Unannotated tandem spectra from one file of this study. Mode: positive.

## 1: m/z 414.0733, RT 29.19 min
mz  rel. int.
192.010  999
373.047  928
355.036  783
235.999  509
329.057  299
337.025  197
309.032  183
311.045  176
164.069  160
356.032  127
285.067  99
255.108  86
378.027  82
277.004  81
219.017  70
353.394  67
352.049  64
374.051  59

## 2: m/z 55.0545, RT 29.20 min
mz  rel. int.
40.145  999

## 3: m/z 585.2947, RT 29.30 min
mz  rel. int.
585.294  999
487.323  193
580.292  159
579.307  128
561.233  121
173.127  112
505.333  106
387.203  104
421.207  94
72.079  93
112.087  89
506.265  83
528.929  77
481.247  72
567.212  68
560.747  66
184.073  66
86.098  65

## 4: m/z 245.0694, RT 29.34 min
mz  rel. int.
84.959  999
181.052  575
56.965  274
157.053  208
137.064  178
54.986  176
86.097  144
107.019  138
154.872  107
139.041  104
70.064  95
51.941  85
109.063  84
109.032  72
81.000  70
217.124  65
227.079  61
126.876  60

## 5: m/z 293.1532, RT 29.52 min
mz  rel. int.
137.045  999
139.111  126
160.059  99
135.039  61
236.065  49

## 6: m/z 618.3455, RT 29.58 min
mz  rel. int.
618.348  999
580.343  360
333.189  253
129.100  161
70.066  112
497.301  105
581.349  87
562.325  83
497.769  73
248.117  68
518.595  68
601.246  67
519.282  65
233.159  65
234.165  64
510.225  63
147.110  62
481.273  59

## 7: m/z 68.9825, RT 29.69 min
mz  rel. int.
42.034  999
41.039  930
54.034  361
41.002  166
41.153  107

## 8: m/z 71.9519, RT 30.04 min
mz  rel. int.
71.952  999
56.050  498
42.035  423
44.050  400
57.057  386
55.054  104
55.934  64
55.957  26
43.017  21
53.038  20

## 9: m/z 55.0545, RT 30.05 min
mz  rel. int.
55.055  999
53.039  371

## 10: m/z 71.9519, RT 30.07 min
mz  rel. int.
71.952  999
57.058  997
44.050  808
42.034  646
56.050  630
55.054  296
55.957  208
53.039  152
41.039  112
44.022  108

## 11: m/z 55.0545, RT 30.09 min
mz  rel. int.
54.938  999
53.939  388

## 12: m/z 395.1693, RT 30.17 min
mz  rel. int.
359.150  999
261.110  959
219.101  956
67.055  949
341.136  833
191.105  803
135.042  584
247.097  512
303.156  494
43.018  485
43.056  484
170.061  478
313.138  468
176.113  441
83.051  431
331.149  430
215.141  418
349.156  406

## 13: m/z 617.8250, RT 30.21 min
mz  rel. int.
617.822  999
175.118  81
251.149  40
110.071  37
166.061  32
86.096  20
608.813  18
609.311  14
560.778  14
234.122  14
70.066  13
561.279  10
608.318  9
602.312  8
223.153  7
588.251  6
603.311  6

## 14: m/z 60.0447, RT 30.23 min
mz  rel. int.
43.019  999
42.035  541
44.050  429
45.058  368
43.029  360
60.045  197

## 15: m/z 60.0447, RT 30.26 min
mz  rel. int.
42.035  999
43.019  515
45.058  270
44.050  242
43.029  203
60.045  78
44.009  77

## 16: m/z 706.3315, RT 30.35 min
mz  rel. int.
706.329  999
251.148  189
110.070  157
678.329  150
324.145  83
688.320  76
234.118  68
566.269  67
635.289  50
166.060  50
316.123  50
437.222  45
456.183  44
324.096  37
666.775  36
159.091  35
454.185  34
385.152  33

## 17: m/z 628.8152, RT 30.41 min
mz  rel. int.
628.811  999
619.803  141
619.305  103
620.301  88
598.294  52
598.795  40
613.803  35
70.066  33
613.302  31
179.088  29
550.258  25
618.313  23
599.289  23
157.107  23
588.249  16
583.777  14
166.059  13
563.252  13

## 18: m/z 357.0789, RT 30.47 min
mz  rel. int.
295.074  999
222.006  604
339.064  603
340.049  417
134.094  240
322.034  179
44.050  171
277.061  128
357.078  117
223.007  94
174.024  74
111.078  74
178.016  71
313.115  70
282.038  69
83.084  67
237.043  61
250.053  59

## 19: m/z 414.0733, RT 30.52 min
mz  rel. int.
356.020  999
373.046  374
355.033  301
329.056  143
192.009  113
338.007  91
357.021  80
281.032  77
86.098  75
368.051  71
284.038  68
312.032  65
337.026  64
324.048  61
72.080  61
235.999  61
289.204  60
339.007  60

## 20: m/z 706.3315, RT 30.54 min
mz  rel. int.
706.328  999
251.145  234
234.119  172
688.317  119
324.141  118
110.071  110
435.502  105
661.246  104
83.060  103
437.226  96
635.298  92
678.332  91
383.202  79
699.677  78
277.157  77
170.062  77
593.236  75
684.380  74

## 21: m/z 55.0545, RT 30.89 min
mz  rel. int.
53.939  999
54.937  169

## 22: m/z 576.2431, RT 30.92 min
mz  rel. int.
576.242  999
429.172  128
332.122  40
553.791  34
207.087  33
546.210  24
416.705  22
530.016  21
239.238  20
281.267  18
508.120  18
441.176  16
215.100  16
192.110  15
87.042  15
314.112  14
478.184  13
296.037  13

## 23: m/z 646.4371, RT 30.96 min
mz  rel. int.
100.112  999
646.432  288
547.331  223
55.055  76
133.087  75
89.061  69
120.080  56
617.269  48
547.281  47

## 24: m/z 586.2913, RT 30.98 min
mz  rel. int.
586.287  999
410.250  184
503.900  55
174.089  54
394.199  53
531.287  50
339.153  46
540.914  46
500.787  41
509.790  38
474.183  35
231.113  34
133.082  31
411.247  30
569.847  28
230.176  26
392.012  24
231.132  21

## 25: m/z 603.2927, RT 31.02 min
mz  rel. int.
603.291  999
427.258  914
151.074  341
345.168  207
373.166  136
428.253  104
130.064  101
395.119  98
564.203  78
260.165  77
257.122  71
183.086  71
214.094  70
152.069  63
546.258  60
328.108  58
175.118  52
265.097  50

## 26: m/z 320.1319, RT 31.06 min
mz  rel. int.
320.132  999
256.113  900
257.098  757
303.103  526
284.105  349
241.096  275
216.134  229
67.055  179
302.117  147
213.107  130
214.122  127
188.079  126
141.010  122
285.093  120
214.102  115
97.064  110
120.079  100
71.048  99

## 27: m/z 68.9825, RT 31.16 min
mz  rel. int.
41.039  999
42.033  270

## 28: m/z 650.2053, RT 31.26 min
mz  rel. int.
474.171  999
650.202  232
475.176  157

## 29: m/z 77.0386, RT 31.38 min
mz  rel. int.
46.987  999
44.991  187
50.013  82
47.172  57

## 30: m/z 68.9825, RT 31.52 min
mz  rel. int.
41.039  999
42.035  110
41.060  68

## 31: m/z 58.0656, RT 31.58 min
mz  rel. int.
42.035  999
43.042  777
58.065  377
41.040  231

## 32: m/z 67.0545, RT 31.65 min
mz  rel. int.
41.040  999
40.019  490
41.028  418

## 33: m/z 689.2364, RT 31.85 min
mz  rel. int.
356.110  999
357.111  187
228.060  156
154.071  53
229.065  51
185.071  44

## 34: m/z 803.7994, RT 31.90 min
mz  rel. int.
803.796  999
795.289  167
794.789  145
795.787  69
175.117  52
684.346  37
785.776  35
315.178  29
789.291  28
795.378  26
786.263  25
726.727  23
312.089  21
157.102  21
662.230  20
142.936  20
794.276  19
333.187  19

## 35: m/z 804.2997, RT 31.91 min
mz  rel. int.
804.297  999
795.287  223
794.790  192
795.789  95
175.118  64
662.219  48
489.665  35
721.700  32
786.776  32
87.078  31
127.050  29
613.204  28
217.079  28
663.306  27
758.775  26
223.110  25
613.705  24
546.688  24

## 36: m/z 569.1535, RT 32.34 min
mz  rel. int.
128.985  999
296.071  385
554.765  108
493.729  92
235.038  91
297.072  71
423.980  57
475.225  53
289.139  49
282.102  47
363.049  45
110.098  43
393.221  41

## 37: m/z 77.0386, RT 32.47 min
mz  rel. int.
51.025  999
46.988  731
49.988  639

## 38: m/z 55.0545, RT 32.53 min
mz  rel. int.
53.939  999
54.937  252
53.962  14

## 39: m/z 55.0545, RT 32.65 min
mz  rel. int.
51.023  999
51.037  163

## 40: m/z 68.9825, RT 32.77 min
mz  rel. int.
41.039  999
42.035  257

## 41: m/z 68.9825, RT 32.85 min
mz  rel. int.
41.039  999
42.035  916

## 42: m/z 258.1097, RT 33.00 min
mz  rel. int.
104.108  999
124.999  318
86.097  191
60.081  108
184.072  89
98.984  61
166.063  55
164.871  52

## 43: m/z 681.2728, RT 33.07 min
mz  rel. int.
681.270  999
361.072  331
663.175  39
72.081  38
541.062  37
362.074  35
285.122  34
153.020  34
121.102  30
325.215  26
676.822  25
579.272  24
495.083  23
510.175  23
519.225  22
324.120  22
119.007  19
669.654  19

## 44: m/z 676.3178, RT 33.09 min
mz  rel. int.
303.192  999
321.207  784
97.064  182
163.059  150
479.219  143
623.932  124
141.016  120
501.203  112
593.093  110
257.189  100
258.189  100
130.065  100
145.047  97
497.234  96
64.017  94
192.117  93
245.149  88
121.049  77

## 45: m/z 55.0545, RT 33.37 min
mz  rel. int.
53.940  999
54.948  314
55.014  296
54.939  252
54.666  23
55.416  19

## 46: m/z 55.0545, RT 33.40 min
mz  rel. int.
53.939  999
54.946  503
54.938  352

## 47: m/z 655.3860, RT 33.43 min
mz  rel. int.
655.386  999
627.394  293
542.303  100
130.065  52
568.306  43
631.521  42
555.939  42
118.087  37
646.367  36
71.069  35
628.394  34
251.152  33
244.136  31
623.324  31
344.132  29
637.799  29
349.218  28
353.083  26

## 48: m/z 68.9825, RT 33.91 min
mz  rel. int.
41.040  999
41.102  60

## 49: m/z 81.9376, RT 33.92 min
mz  rel. int.
41.040  999
78.040  303
79.052  207
80.050  205
42.040  199
55.934  173

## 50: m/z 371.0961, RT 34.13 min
mz  rel. int.
339.063  999
295.073  709
340.065  217
321.051  152
267.079  113
296.073  92
305.128  78
100.107  75
101.059  74
103.038  72
327.089  71
353.072  59
210.111  49
123.080  43
236.171  43
165.055  43

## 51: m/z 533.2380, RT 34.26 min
mz  rel. int.
357.202  999
533.234  743
358.203  112
453.200  108
507.264  106
243.144  82
415.046  76
246.102  68
328.798  64
489.182  61
514.727  59
159.982  56
199.017  56
218.058  55
285.125  51
110.073  51
128.105  51
129.105  48

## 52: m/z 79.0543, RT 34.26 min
mz  rel. int.
77.038  999
51.024  670
53.039  205
79.055  101
46.988  70

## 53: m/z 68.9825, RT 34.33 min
mz  rel. int.
42.034  999
41.037  229

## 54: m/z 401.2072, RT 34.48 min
mz  rel. int.
401.206  999
234.111  807
135.079  93
173.096  89
235.116  71
56.050  62
175.118  57
161.095  44
43.019  41
75.064  33

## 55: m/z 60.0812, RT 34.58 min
mz  rel. int.
44.050  999
43.020  471
42.034  201
45.058  175
60.082  122

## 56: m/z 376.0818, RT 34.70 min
mz  rel. int.
296.125  999
211.036  187
297.126  140
88.039  48
284.138  47
214.999  45

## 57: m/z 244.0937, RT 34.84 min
mz  rel. int.
84.080  999
64.979  845
115.083  713
126.875  615
154.078  599
187.101  569
60.046  563
83.022  550
170.864  506
143.973  505
139.864  491
185.972  475
186.092  471
156.091  471
168.867  462
149.105  391
175.115  383
161.887  367

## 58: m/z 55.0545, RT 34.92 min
mz  rel. int.
53.037  999
40.033  386

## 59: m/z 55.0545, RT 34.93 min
mz  rel. int.
53.939  999
54.940  830
55.009  193
53.967  20

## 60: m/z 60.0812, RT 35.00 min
mz  rel. int.
44.050  999
43.019  605
45.058  561
42.035  170
60.080  44

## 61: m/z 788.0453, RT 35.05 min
mz  rel. int.
788.043  999
716.013  177
715.682  95
716.343  69
56.051  35
716.693  34
758.927  26
258.099  18
175.116  17
772.258  17
655.335  17
217.084  16
500.765  16
715.619  16
490.217  15
155.082  13
700.173  12
86.097  12

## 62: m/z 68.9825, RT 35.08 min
mz  rel. int.
41.040  999
42.035  592
53.939  290

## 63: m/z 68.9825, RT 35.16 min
mz  rel. int.
42.034  999
41.038  403

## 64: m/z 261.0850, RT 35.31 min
mz  rel. int.
56.965  999
96.995  625
215.073  506
197.061  338
217.087  197
81.069  117
167.009  110
153.051  103
72.959  90
170.986  79
111.045  71
105.069  65
157.030  59
199.080  57
93.068  56
243.071  53
110.072  52
225.088  50

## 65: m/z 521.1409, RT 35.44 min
mz  rel. int.
439.086  999
193.920  674
359.129  624
341.119  438
113.963  230
86.097  180
234.946  143
154.990  134
440.089  126
367.066  120
251.179  97
422.215  81
407.137  63
360.130  54
323.104  51
342.120  50
154.948  42
87.098  41

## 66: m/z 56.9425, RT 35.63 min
mz  rel. int.
56.943  999
41.028  98
42.034  56

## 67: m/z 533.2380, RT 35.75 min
mz  rel. int.
533.238  999
305.148  279
273.123  78
287.134  46
132.101  39
306.154  29
501.209  28
489.248  26
60.043  23
199.021  22
515.227  21
173.126  21
44.050  21
297.039  18
234.117  14
144.083  13
410.686  13
210.029  13

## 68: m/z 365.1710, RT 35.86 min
mz  rel. int.
86.097  999
110.072  379
69.071  112
44.050  84
355.128  49
159.090  43
166.059  43
41.039  42
87.100  41
296.147  41

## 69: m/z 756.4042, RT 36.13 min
mz  rel. int.
173.128  999
756.399  843
201.122  465
690.032  258
511.284  218
689.700  180
440.249  134
750.737  129
258.145  125
458.257  125
529.293  121
750.392  114
72.080  107
493.275  91
345.172  90
751.392  67
690.361  60
240.131  59

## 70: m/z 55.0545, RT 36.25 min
mz  rel. int.
53.940  999
54.937  345
53.961  18

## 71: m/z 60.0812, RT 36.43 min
mz  rel. int.
44.050  999
45.058  703
60.081  363
43.019  309
42.033  181
43.029  151
45.018  109

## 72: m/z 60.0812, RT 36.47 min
mz  rel. int.
44.050  999
43.019  292
45.058  240
60.082  161

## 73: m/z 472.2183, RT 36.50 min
mz  rel. int.
237.101  999
165.089  576
261.147  123
194.095  116
279.157  109
141.016  52

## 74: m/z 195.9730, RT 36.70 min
mz  rel. int.
56.965  999
195.974  750
132.011  643
119.945  539
132.996  441
109.100  198
136.083  145
122.096  143
101.931  133
56.942  133
108.078  130
70.066  105
166.079  102
117.001  89
68.051  88
77.037  83
124.962  83
102.936  68

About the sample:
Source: Homo sapiens
Acquired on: 6545 Q-TOF LC/MS
Study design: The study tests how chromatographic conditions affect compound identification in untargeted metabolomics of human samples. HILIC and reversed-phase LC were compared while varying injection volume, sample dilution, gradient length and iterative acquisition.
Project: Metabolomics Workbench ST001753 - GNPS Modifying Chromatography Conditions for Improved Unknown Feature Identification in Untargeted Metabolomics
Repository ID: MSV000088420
